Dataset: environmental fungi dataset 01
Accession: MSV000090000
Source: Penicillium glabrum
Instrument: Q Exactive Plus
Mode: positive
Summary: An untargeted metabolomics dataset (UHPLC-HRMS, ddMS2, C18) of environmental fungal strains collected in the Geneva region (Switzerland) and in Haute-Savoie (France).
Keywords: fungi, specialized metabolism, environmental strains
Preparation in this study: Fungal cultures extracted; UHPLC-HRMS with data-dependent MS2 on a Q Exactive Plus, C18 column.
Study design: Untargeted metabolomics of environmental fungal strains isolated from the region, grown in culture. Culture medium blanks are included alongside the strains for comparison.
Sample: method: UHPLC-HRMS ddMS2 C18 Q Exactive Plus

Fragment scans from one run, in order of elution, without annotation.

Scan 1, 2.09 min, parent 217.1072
**major (> 15 %)** 55.0551, 83.0498, 89.0602, 101.0601, 111.0444, 155.0703, 173.0809, 217.1071
**minor (≤ 15 %)** 59.0499, 67.0549, 85.0652, 87.0446, 89.0238, 99.0446, 113.0603, 127.0758, 129.0547, 199.0966

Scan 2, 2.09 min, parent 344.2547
**major (> 15 %)** 86.0971, 199.1805, 227.1754
**minor (≤ 15 %)** 69.0706, 231.1703, 344.2541

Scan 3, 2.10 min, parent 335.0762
**major (> 15 %)** 123.0443, 195.0289
**minor (≤ 15 %)** 141.0546, 167.0340

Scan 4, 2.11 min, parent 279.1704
**major (> 15 %)** 86.0971, 120.0811
**minor (≤ 15 %)** 103.0547, 132.1021, 166.0863, 233.1653, 279.1704

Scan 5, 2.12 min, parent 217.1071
**major (> 15 %)** 55.0551, 83.0498, 89.0603, 101.0602, 111.0444, 129.0547, 155.0702, 173.0809, 217.1071
**minor (≤ 15 %)** 72.0450, 83.0860, 85.0653, 87.0444, 89.0238, 99.0446, 100.0397, 113.0604, 118.0654, 127.0758, 130.0649, 157.0760, 158.0599, 175.0870, 199.0972

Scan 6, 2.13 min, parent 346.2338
**major (> 15 %)** 74.0608, 86.0970, 187.1441, 215.1391, 346.2336
**minor (≤ 15 %)** 56.0503, 58.0660, 69.0707, 70.0658, 72.0815, 84.0452, 86.0606, 101.0714, 132.1022, 142.1225, 143.1178, 197.1283, 198.1126, 233.1498, 245.1857, 328.2238

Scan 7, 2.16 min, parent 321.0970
**major (> 15 %)** 219.0288, 321.0969
**minor (≤ 15 %)** 70.0658, 86.0969, 111.0443, 153.0183, 163.0390, 193.0496, 235.0603, 261.0763, 263.0547, 285.0755, 303.0861

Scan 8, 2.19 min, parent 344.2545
**major (> 15 %)** 72.0815, 86.0971, 185.1649, 199.1804, 213.1597, 227.1753
**minor (≤ 15 %)** 55.0550, 69.0707, 70.0659, 231.1704, 245.1862, 344.2534

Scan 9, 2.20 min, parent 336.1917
**major (> 15 %)** 86.0970, 120.0810, 166.0863, 171.1127, 177.1021, 223.1077, 336.1930
**minor (≤ 15 %)** 65.9094, 69.0707, 70.0659, 132.1023, 143.1177, 205.0970

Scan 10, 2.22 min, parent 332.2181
**major (> 15 %)** 60.0452, 86.0970, 132.1019, 173.1285, 201.1234, 219.1338, 332.2177
**minor (≤ 15 %)** 69.0706, 70.0659, 72.0815, 87.0559, 128.1070, 215.1389, 314.2064

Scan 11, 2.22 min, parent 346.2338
**major (> 15 %)** 74.0608, 86.0970, 142.1227, 187.1441, 215.1391, 233.1495, 346.2331
**minor (≤ 15 %)** 56.0503, 72.0815, 86.0607, 125.1075, 132.1022, 152.1069, 169.1333, 197.1282, 243.1332, 310.2108, 328.2227

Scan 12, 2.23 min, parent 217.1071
**major (> 15 %)** 55.0551, 83.0498, 89.0603, 101.0602, 111.0444, 129.0549, 155.0703, 173.0809, 217.1069
**minor (≤ 15 %)** 59.0499, 65.8931, 72.0815, 85.0653, 87.0445, 89.0238, 100.0398, 113.0602, 127.0756, 130.0322, 173.0138, 189.0551, 199.0968

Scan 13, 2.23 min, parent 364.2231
**major (> 15 %)** 72.0815, 120.0811, 219.1493, 247.1442, 364.2229
**minor (≤ 15 %)** 55.0551, 70.0659, 103.0548, 171.1495, 199.1446, 217.1555

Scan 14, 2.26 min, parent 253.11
**major (> 15 %)** 179.0702, 253.1068
**minor (≤ 15 %)** 108.0574, 136.0519, 151.0754, 164.0467, 221.0807

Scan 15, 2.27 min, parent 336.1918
**major (> 15 %)** 86.0970, 120.0810, 143.1179, 166.0863, 171.1127
**minor (≤ 15 %)** 66.0834, 69.0706, 70.0658, 75.0560, 103.0545, 136.0620, 177.1025, 204.1241, 205.0974, 223.1077, 336.1949

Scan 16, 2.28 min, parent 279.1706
**major (> 15 %)** 86.0970, 120.0810, 149.0234, 279.1706
**minor (≤ 15 %)** 103.0547, 120.0447, 132.1022, 148.0389, 166.0863, 193.0497, 205.1334, 221.0444, 233.1285, 233.1638, 261.0756

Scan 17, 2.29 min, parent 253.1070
**major (> 15 %)** 179.0703, 253.1070
**minor (≤ 15 %)** 108.0574, 136.0520, 151.0754, 164.0468, 221.0809

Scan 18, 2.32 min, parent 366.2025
**major (> 15 %)** 86.0970, 120.0810, 166.0862, 173.1284, 201.1233
**minor (≤ 15 %)** 60.0452, 70.0658, 87.0558, 128.1071, 207.1128, 235.1082, 253.1523, 366.1999

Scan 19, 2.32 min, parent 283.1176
**major (> 15 %)** 209.0808, 283.1175
**minor (≤ 15 %)** 91.0547, 92.0626, 120.0572, 148.0519, 176.0468, 194.0572, 251.0911, 255.0654

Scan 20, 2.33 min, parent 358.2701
**major (> 15 %)** 86.0971, 199.1805, 227.1754
**minor (≤ 15 %)** 69.0706, 245.1859, 358.2698

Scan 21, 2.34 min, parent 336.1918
**major (> 15 %)** 86.0970, 120.0810, 143.1179, 166.0862, 171.1127, 205.0971
**minor (≤ 15 %)** 103.0550, 132.1016, 177.1018, 189.1233, 223.1079, 336.1928

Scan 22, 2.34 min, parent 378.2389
**major (> 15 %)** 72.0815, 86.0970, 185.1648, 213.1596
**minor (≤ 15 %)** 55.0550, 69.0706, 120.0809, 166.0864, 265.1546, 279.1699, 378.2386

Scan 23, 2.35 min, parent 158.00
**major (> 15 %)** 97.0081, 106.9924, 125.0027
**minor (≤ 15 %)** 78.9977, 139.0182, 158.0030

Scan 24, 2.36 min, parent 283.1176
**major (> 15 %)** 209.0808, 283.1172
**minor (≤ 15 %)** 65.8864, 91.0547, 92.0626, 120.0572, 148.0519, 176.0469, 194.0577, 251.0913

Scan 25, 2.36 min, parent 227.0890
**major (> 15 %)** 86.0970, 227.0888
**minor (≤ 15 %)** 69.0706, 70.0659, 86.0607, 199.1806

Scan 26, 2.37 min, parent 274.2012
**major (> 15 %)** 86.0970, 132.1019, 274.2010
**minor (≤ 15 %)** 55.0551

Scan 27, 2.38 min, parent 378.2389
**major (> 15 %)** 72.0815, 86.0970, 120.0810, 185.1649, 213.1596, 233.1649, 261.1597, 378.2387
**minor (≤ 15 %)** 55.0550, 69.0706, 70.0658, 103.0545, 166.0860, 265.1540

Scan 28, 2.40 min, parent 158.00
**major (> 15 %)** 78.9977, 97.0081, 106.9924, 125.0027
**minor (≤ 15 %)** 111.0236, 139.0182, 158.0028

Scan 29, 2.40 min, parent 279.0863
**major (> 15 %)** 86.0970, 120.0810, 149.0234, 219.0652, 261.0756
**minor (≤ 15 %)** 121.0287, 145.0649, 163.0748, 167.0339, 173.0596, 177.0184, 191.0706, 193.0497, 201.0544, 221.0447, 243.0652, 279.0878

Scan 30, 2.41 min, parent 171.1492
**major (> 15 %)** 72.0451, 83.0862, 89.0715, 171.1491
**minor (≤ 15 %)** 55.0551, 69.0706, 97.0082, 97.1019, 107.0860, 111.0806, 125.0964, 126.9554, 144.9659, 148.0187
